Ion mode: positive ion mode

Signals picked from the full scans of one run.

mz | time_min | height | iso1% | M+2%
247.035 | 1.10 | 5.7e1 | - | -
189.033 | 1.10 | 1.9e1 | - | -
219.016 | 1.11 | 1.9e1 | - | -
169.014 | 1.12 | 1.5e1 | - | -
242.986 | 1.12 | 3.3e1 | - | -
143.031 | 1.13 | 1.2e1 | - | -
105.111 | 1.15 | 1.1e1 | - | -
265.008 | 1.17 | 3.4e1 | - | -
118.087 | 1.17 | 1.9e1 | - | -
264.002 | 1.18 | 1.9e1 | - | -
139.041 | 1.18 | 3.2e1 | - | -
113.967 | 1.18 | 1.3e1 | - | -
365.089 | 1.19 | 5.7e1 | - | -
128.956 | 1.19 | 1.6e1 | - | -
134.045 | 1.19 | 1.5e1 | - | -
129.021 | 1.20 | 3.8e1 | - | -
543.088 | 1.22 | 3.2e1 | - | -
325.024 | 1.23 | 5.0e1 | - | -
362.982 | 1.23 | 3.2e1 | - | -
147.077 | 1.23 | 3.2e1 | - | -
494.964 | 1.25 | 1.8e1 | - | -
145.050 | 1.26 | 1.4e1 | - | -
150.063 | 1.27 | 1.6e1 | - | -
396.012 | 1.29 | 3.4e1 | - | -
139.003 | 1.29 | 2.6e1 | - | -
460.160 | 1.29 | 2.2e1 | - | -
111.010 | 1.29 | 1.2e1 | - | -
514.087 | 1.30 | 3.2e1 | - | -
158.960 | 1.30 | 1.7e1 | - | -
460.177 | 1.31 | 3.5e1 | - | -
152.055 | 1.32 | 5.0e1 | - | -
127.041 | 1.32 | 2.4e1 | - | -
136.063 | 1.33 | 6.0e1 | - | -
308.074 | 1.33 | 3.2e1 | - | -
101.027 | 1.33 | 2.6e1 | - | -
242.549 | 1.33 | 2.1e1 | - | -
147.071 | 1.33 | 1.6e1 | - | -
109.033 | 1.33 | 1.5e1 | - | -
189.034 | 1.34 | 2.8e1 | - | -
113.969 | 1.34 | 2.1e1 | - | -
130.971 | 1.35 | 2.1e1 | - | -
123.049 | 1.36 | 3.9e1 | - | -
139.006 | 1.36 | 3.6e1 | - | -
115.041 | 1.36 | 2.0e1 | - | -
215.010 | 1.36 | 1.6e1 | - | -
148.063 | 1.37 | 3.6e1 | - | -
277.018 | 1.40 | 7.5e1 | - | -
287.963 | 1.40 | 1.3e1 | - | -
128.951 | 1.41 | 1.7e1 | - | -
104.057 | 1.43 | 3.6e1 | - | -
128.956 | 1.45 | 1.3e1 | - | -
111.014 | 1.46 | 2.5e1 | - | -
118.090 | 1.46 | 1.8e1 | - | -
113.965 | 1.46 | 1.7e1 | - | -
185.004 | 1.48 | 3.2e1 | - | -
285.941 | 1.48 | 1.2e1 | - | -
462.950 | 1.49 | 5.8e1 | - | -
405.957 | 1.49 | 5.6e1 | - | -
123.013 | 1.49 | 1.5e1 | - | -
308.082 | 1.49 | 1.4e1 | - | -
284.983 | 1.49 | 1.2e1 | - | -
449.940 | 1.50 | 7.5e1 | - | -
125.024 | 1.50 | 6.9e1 | - | -
143.034 | 1.50 | 6.6e1 | - | -
450.949 | 1.50 | 6.4e1 | - | -
141.018 | 1.50 | 5.8e1 | - | -
222.053 | 1.50 | 4.4e1 | - | -
420.981 | 1.50 | 4.4e1 | - | -
461.934 | 1.50 | 3.6e1 | - | -
463.961 | 1.50 | 1.8e1 | - | -
445.933 | 1.50 | 1.6e1 | - | -
165.054 | 1.51 | 6.4e1 | - | -
277.022 | 1.51 | 4.8e1 | - | -
247.118 | 1.51 | 3.2e1 | - | -
116.073 | 1.51 | 1.3e1 | - | -
348.954 | 1.51 | 1.2e1 | - | -
441.973 | 1.51 | 1.2e1 | - | -
175.022 | 1.51 | 2.7e1 | - | -
407.003 | 1.51 | 2.3e1 | - | -
140.011 | 1.51 | 2.0e1 | - | -
111.011 | 1.52 | 7.4e1 | - | -
408.989 | 1.52 | 7.3e1 | - | -
230.986 | 1.52 | 5.7e1 | - | -
157.013 | 1.52 | 4.9e1 | - | -
189.120 | 1.52 | 3.6e1 | - | -
263.944 | 1.52 | 3.3e1 | - | -
147.028 | 1.52 | 3.2e1 | - | -
338.169 | 1.52 | 1.7e1 | - | -
230.982 | 1.53 | 4.8e1 | - | -
337.572 | 1.53 | 3.9e1 | - | -
348.056 | 1.53 | 2.2e1 | - | -
291.949 | 1.54 | 2.0e1 | - | -
338.079 | 1.56 | 2.6e1 | - | -
229.147 | 1.56 | 6.0e1 | 25 | -
114.973 | 1.58 | 1.2e1 | - | -
113.969 | 1.59 | 2.6e1 | - | -
130.973 | 1.62 | 2.3e1 | - | -
166.064 | 1.62 | 2.7e1 | - | -
256.114 | 1.63 | 2.2e1 | - | -
256.122 | 1.64 | 1.8e1 | - | -
211.960 | 1.65 | 2.1e1 | - | -
524.168 | 1.66 | 1.4e1 | - | -
136.073 | 1.66 | 1.2e1 | - | -
182.078 | 1.67 | 5.6e1 | - | -
114.964 | 1.69 | 1.2e1 | - | -
141.962 | 1.70 | 5.3e1 | - | -
128.953 | 1.71 | 2.6e1 | - | -
143.960 | 1.72 | 1.5e1 | - | -
141.960 | 1.77 | 5.4e1 | - | -
158.960 | 1.78 | 4.5e1 | - | -
121.066 | 1.78 | 3.2e1 | - | -
113.966 | 1.79 | 2.4e1 | - | -
644.120 | 1.81 | 7.0e1 | - | -
645.113 | 1.81 | 4.8e1 | - | -
172.058 | 1.81 | 1.6e1 | - | -
186.950 | 1.81 | 1.2e1 | - | -
313.554 | 1.82 | 2.2e1 | - | -
817.213 | 1.84 | 1.2e1 | - | -
113.037 | 1.84 | 7.1e1 | - | -
289.959 | 1.88 | 6.6e1 | - | -
166.058 | 1.88 | 6.2e1 | - | -
615.105 | 1.88 | 5.7e1 | - | -
119.050 | 1.88 | 4.3e1 | - | -
290.967 | 1.88 | 3.5e1 | - | -
524.165 | 1.88 | 2.6e1 | - | -
119.054 | 1.89 | 4.1e1 | - | -
189.950 | 1.89 | 3.8e1 | - | -
213.972 | 1.89 | 3.6e1 | - | -
538.076 | 1.89 | 2.5e1 | - | -
814.189 | 1.89 | 1.9e1 | - | -
307.569 | 1.89 | 7.5e1 | - | -
269.150 | 1.89 | 7.1e1 | - | -
355.059 | 1.89 | 4.4e1 | - | -
219.129 | 1.89 | 3.0e1 | 27 | -
215.968 | 1.89 | 1.1e1 | - | -
142.049 | 1.90 | 1.8e1 | - | -
189.121 | 1.91 | 2.8e1 | - | -
170.044 | 1.92 | 5.2e1 | - | -
233.140 | 1.92 | 3.1e1 | - | -
142.054 | 1.92 | 2.5e1 | - | -
188.052 | 1.92 | 1.3e1 | - | -
102.018 | 1.93 | 1.4e1 | - | -
169.012 | 1.94 | 4.2e1 | - | -
158.005 | 1.94 | 1.5e1 | - | -
206.103 | 1.96 | 1.2e1 | - | -
260.150 | 1.97 | 3.9e1 | - | -
271.087 | 1.97 | 1.5e1 | - | -
410.987 | 1.99 | 1.5e1 | - | -
219.129 | 2.00 | 5.0e1 | - | -
128.952 | 2.00 | 2.5e1 | - | -
233.141 | 2.02 | 4.3e1 | - | -
116.073 | 2.03 | 3.0e1 | - | -
474.180 | 2.04 | 1.7e1 | - | -
193.126 | 2.04 | 1.5e1 | - | -
258.131 | 2.05 | 3.2e1 | - | -
186.072 | 2.05 | 1.8e1 | - | -
158.961 | 2.09 | 6.0e1 | - | -
261.037 | 2.09 | 1.2e1 | - | -
141.960 | 2.10 | 4.6e1 | - | -
128.952 | 2.10 | 3.5e1 | - | -
143.119 | 2.10 | 1.5e1 | - | -
158.001 | 2.11 | 2.0e1 | - | -
152.060 | 2.11 | 1.5e1 | - | -
171.029 | 2.11 | 3.3e1 | - | -
246.135 | 2.11 | 2.3e1 | - | -
317.160 | 2.12 | 1.3e1 | - | -
166.080 | 2.13 | 1.3e1 | - | -
186.956 | 2.15 | 2.3e1 | - | -
111.024 | 2.15 | 1.4e1 | - | -
422.082 | 2.16 | 2.4e1 | 21 | -
114.971 | 2.16 | 1.2e1 | - | -
123.048 | 2.17 | 2.0e1 | - | -
333.167 | 2.17 | 2.0e1 | - | -
322.061 | 2.19 | 1.3e1 | - | -
128.954 | 2.22 | 4.2e1 | - | -
166.087 | 2.22 | 1.2e1 | - | -
150.052 | 2.22 | 2.2e1 | - | -
412.023 | 2.22 | 1.2e1 | - | -
201.116 | 2.25 | 1.2e1 | - | -
102.020 | 2.26 | 1.5e1 | - | -
307.047 | 2.27 | 1.5e1 | - | -
335.119 | 2.27 | 4.5e1 | - | -
351.087 | 2.27 | 2.7e1 | - | -
151.095 | 2.27 | 1.7e1 | - | -
130.009 | 2.27 | 1.2e1 | - | -
109.029 | 2.28 | 1.4e1 | - | -
145.935 | 2.29 | 1.3e1 | - | -
303.128 | 2.31 | 2.0e1 | - | -
388.194 | 2.32 | 3.6e1 | - | -
286.127 | 2.33 | 3.8e1 | - | -
111.024 | 2.33 | 1.8e1 | - | -
179.046 | 2.35 | 3.2e1 | - | -
162.020 | 2.37 | 1.7e1 | - | -
271.064 | 2.38 | 3.1e1 | - | -
121.087 | 2.40 | 1.7e1 | - | -
111.021 | 2.40 | 1.3e1 | - | -
114.975 | 2.40 | 1.3e1 | - | -
112.958 | 2.40 | 1.3e1 | - | -
535.092 | 2.41 | 2.3e1 | - | -
328.184 | 2.43 | 4.5e1 | - | -
321.076 | 2.43 | 4.2e1 | - | -
117.934 | 2.43 | 1.3e1 | - | -
145.930 | 2.43 | 1.3e1 | - | -
169.047 | 2.44 | 4.2e1 | - | -
120.083 | 2.44 | 1.3e1 | - | -
187.059 | 2.45 | 2.2e1 | - | -
186.954 | 2.47 | 2.2e1 | - | -
417.200 | 2.47 | 1.7e1 | - | -
434.124 | 2.48 | 3.0e1 | - | -
171.154 | 2.48 | 1.2e1 | - | -
452.138 | 2.49 | 2.3e1 | - | -
116.073 | 2.50 | 2.4e1 | - | -
158.959 | 2.51 | 6.7e1 | - | -
318.158 | 2.52 | 2.7e1 | - | -
102.019 | 2.53 | 1.4e1 | - | -
149.059 | 2.55 | 7.2e1 | - | -
103.057 | 2.55 | 5.5e1 | - | -
107.052 | 2.55 | 3.2e1 | - | -
745.298 | 2.56 | 3.6e1 | - | -
137.061 | 2.58 | 3.6e1 | - | -
745.312 | 2.59 | 3.7e1 | - | -
338.084 | 2.59 | 3.7e1 | - | -
395.104 | 2.59 | 2.2e1 | - | -
338.078 | 2.60 | 3.9e1 | - | -
102.013 | 2.60 | 1.1e1 | - | -
114.973 | 2.62 | 1.5e1 | - | -
169.049 | 2.63 | 2.9e1 | - | -
383.990 | 2.63 | 2.1e1 | - | -
260.164 | 2.63 | 1.4e1 | - | -
369.976 | 2.64 | 4.3e1 | - | -
200.135 | 2.64 | 2.2e1 | - | -
155.033 | 2.65 | 3.5e1 | - | -
137.025 | 2.65 | 1.4e1 | - | -
227.094 | 2.66 | 2.6e1 | - | -
130.013 | 2.66 | 1.1e1 | - | -
382.143 | 2.66 | 4.1e1 | - | -
186.956 | 2.66 | 2.4e1 | - | -
242.093 | 2.71 | 4.8e1 | - | -
422.136 | 2.71 | 4.3e1 | - | -
405.131 | 2.71 | 2.2e1 | - | -
202.101 | 2.71 | 4.1e1 | - | -
173.124 | 2.72 | 3.9e1 | - | -
114.976 | 2.72 | 1.4e1 | - | -
130.009 | 2.73 | 1.5e1 | - | -
116.075 | 2.74 | 1.6e1 | - | -
279.119 | 2.75 | 5.9e1 | - | -
171.024 | 2.75 | 2.3e1 | - | -
177.049 | 2.75 | 1.4e1 | - | -
246.139 | 2.76 | 5.2e1 | - | -
130.971 | 2.76 | 3.7e1 | - | -
516.184 | 2.77 | 3.8e1 | - | -
112.076 | 2.77 | 1.3e1 | - | -
158.082 | 2.77 | 2.6e1 | - | -
143.115 | 2.78 | 1.7e1 | - | -
141.958 | 2.81 | 3.6e1 | - | -
113.968 | 2.82 | 6.2e1 | - | -
128.952 | 2.83 | 3.5e1 | - | -
186.955 | 2.84 | 2.4e1 | - | -
102.014 | 2.84 | 1.3e1 | - | -
141.961 | 2.85 | 4.2e1 | - | -
132.101 | 2.85 | 3.7e1 | - | -
234.146 | 2.85 | 2.2e1 | - | -
132.106 | 2.86 | 3.3e1 | - | -
102.019 | 2.86 | 1.6e1 | - | -
401.169 | 2.87 | 1.8e1 | - | -
189.118 | 2.88 | 4.3e1 | - | -
816.346 | 2.88 | 3.5e1 | - | -
130.968 | 2.88 | 4.6e1 | - | -
288.183 | 2.89 | 2.3e1 | - | -
231.160 | 2.90 | 6.3e1 | - | -
360.190 | 2.90 | 3.1e1 | - | -
229.145 | 2.91 | 4.6e1 | - | -
179.123 | 2.91 | 2.0e1 | - | -
243.124 | 2.93 | 7.1e1 | - | -
135.102 | 2.93 | 4.1e1 | - | -
168.064 | 2.93 | 2.3e1 | - | -
111.023 | 2.93 | 2.2e1 | - | -
229.146 | 2.99 | 4.3e1 | - | -
704.118 | 3.00 | 1.6e1 | - | -
102.018 | 3.01 | 1.2e1 | - | -
298.082 | 3.04 | 7.0e1 | - | -
186.953 | 3.04 | 3.0e1 | - | -
114.971 | 3.05 | 1.7e1 | - | -
128.954 | 3.06 | 4.8e1 | - | -
206.040 | 3.06 | 3.4e1 | - | -
253.109 | 3.09 | 6.1e1 | - | -
116.075 | 3.11 | 1.4e1 | - | -
379.120 | 3.12 | 2.9e1 | - | -
130.010 | 3.15 | 1.1e1 | - | -
186.955 | 3.18 | 2.6e1 | - | -
114.973 | 3.18 | 1.4e1 | - | -
141.963 | 3.19 | 3.8e1 | - | -
223.100 | 3.19 | 3.6e1 | - | -
263.132 | 3.20 | 4.4e1 | - | -
261.138 | 3.20 | 1.9e1 | - | -
281.088 | 3.20 | 5.3e1 | - | -
190.075 | 3.20 | 3.2e1 | - | -
159.085 | 3.20 | 2.6e1 | - | -
209.090 | 3.21 | 2.7e1 | - | -
406.110 | 3.22 | 6.5e1 | - | -
443.001 | 3.22 | 2.9e1 | - | -
420.119 | 3.22 | 2.7e1 | - | -
483.012 | 3.23 | 5.1e1 | - | -
140.053 | 3.23 | 2.8e1 | - | -
177.051 | 3.24 | 1.3e1 | - | -
237.119 | 3.25 | 5.6e1 | - | -
166.086 | 3.25 | 1.7e1 | - | -
390.158 | 3.27 | 1.6e1 | - | -
265.139 | 3.28 | 2.0e1 | - | -
112.958 | 3.28 | 1.1e1 | - | -
420.108 | 3.29 | 2.5e1 | - | -
112.964 | 3.29 | 1.4e1 | - | -
277.103 | 3.31 | 3.9e1 | - | -
159.965 | 3.31 | 1.1e1 | - | -
261.132 | 3.33 | 6.0e1 | - | -
128.952 | 3.33 | 4.0e1 | - | -
604.122 | 3.36 | 2.3e1 | - | -
115.967 | 3.36 | 1.2e1 | - | -
141.963 | 3.37 | 3.6e1 | - | -
130.013 | 3.37 | 1.4e1 | - | -
581.105 | 3.37 | 3.8e1 | - | -
114.094 | 3.37 | 1.3e1 | - | -
347.114 | 3.38 | 2.2e1 | - | -
743.138 | 3.39 | 2.0e1 | - | -
599.112 | 3.40 | 7.6e1 | - | -
113.965 | 3.40 | 5.9e1 | - | -
600.128 | 3.40 | 2.5e1 | - | -
389.218 | 3.40 | 2.3e1 | - | -
551.873 | 3.41 | 3.2e1 | - | -
130.968 | 3.42 | 5.0e1 | - | -
147.047 | 3.46 | 1.3e1 | - | -
788.153 | 3.48 | 4.6e1 | - | -
262.096 | 3.48 | 1.6e1 | - | -
374.208 | 3.49 | 2.6e1 | - | -
473.233 | 3.50 | 2.7e1 | - | -
112.962 | 3.50 | 1.4e1 | - | -
158.002 | 3.51 | 3.5e1 | - | -
111.023 | 3.52 | 2.8e1 | - | -
128.954 | 3.53 | 4.8e1 | - | -
141.960 | 3.53 | 3.9e1 | - | -
259.096 | 3.53 | 3.2e1 | - | -
433.207 | 3.53 | 1.7e1 | - | -
113.967 | 3.54 | 5.5e1 | - | -
457.081 | 3.55 | 3.3e1 | - | -
439.168 | 3.57 | 4.1e1 | - | -
162.021 | 3.57 | 1.7e1 | - | -
293.097 | 3.58 | 2.3e1 | - | -
245.179 | 3.59 | 2.8e1 | - | -
603.093 | 3.60 | 6.8e1 | - | -
1795.186 | 3.60 | 5.5e1 | 57 | -
1164.199 | 3.60 | 3.7e1 | - | -
1183.140 | 3.60 | 3.1e1 | - | -
1744.250 | 3.60 | 3.0e1 | - | -
318.013 | 3.60 | 1.8e1 | - | -
607.554 | 3.61 | 6.6e1 | - | -
634.011 | 3.61 | 5.2e1 | - | -
680.012 | 3.61 | 4.1e1 | - | -
604.085 | 3.61 | 3.0e1 | - | -
1184.162 | 3.61 | 1.9e1 | - | -
1213.078 | 3.61 | 1.5e1 | - | -
693.022 | 3.62 | 2.6e1 | - | -
634.506 | 3.62 | 1.7e1 | - | -
239.124 | 3.63 | 2.0e1 | - | -
114.972 | 3.64 | 1.3e1 | - | -
727.140 | 3.65 | 5.8e1 | - | -
130.014 | 3.65 | 1.2e1 | - | -
141.960 | 3.66 | 3.4e1 | - | -
382.234 | 3.66 | 1.4e1 | - | -
111.020 | 3.67 | 2.0e1 | - | -
293.102 | 3.68 | 5.6e1 | - | -
671.126 | 3.68 | 1.2e1 | - | -
655.140 | 3.70 | 4.1e1 | - | -
402.149 | 3.70 | 3.2e1 | - | -
743.128 | 3.73 | 6.7e1 | - | -
145.931 | 3.73 | 1.4e1 | - | -
186.951 | 3.75 | 2.3e1 | - | -
111.024 | 3.75 | 2.7e1 | - | -
102.023 | 3.75 | 1.5e1 | - | -
112.019 | 3.75 | 1.2e1 | - | -
115.968 | 3.76 | 1.3e1 | - | -
452.135 | 3.78 | 4.8e1 | - | -
360.188 | 3.79 | 1.5e1 | - | -
680.017 | 3.80 | 6.4e1 | - | -
651.058 | 3.80 | 2.2e1 | - | -
1742.269 | 3.81 | 7.5e1 | - | -
681.013 | 3.81 | 5.0e1 | - | -
607.561 | 3.81 | 5.0e1 | - | -
608.561 | 3.81 | 4.6e1 | 78 | -
1183.153 | 3.81 | 4.1e1 | - | -
1795.185 | 3.81 | 3.5e1 | - | -
338.528 | 3.81 | 3.0e1 | - | -
1164.193 | 3.81 | 2.9e1 | - | -
681.029 | 3.81 | 4.9e1 | - | -
675.032 | 3.81 | 3.2e1 | - | -
318.019 | 3.81 | 2.7e1 | - | -
177.052 | 3.82 | 2.3e1 | - | -
604.085 | 3.83 | 2.8e1 | - | -
634.504 | 3.83 | 1.7e1 | - | -
111.987 | 3.83 | 1.2e1 | - | -
728.150 | 3.84 | 5.0e1 | - | -
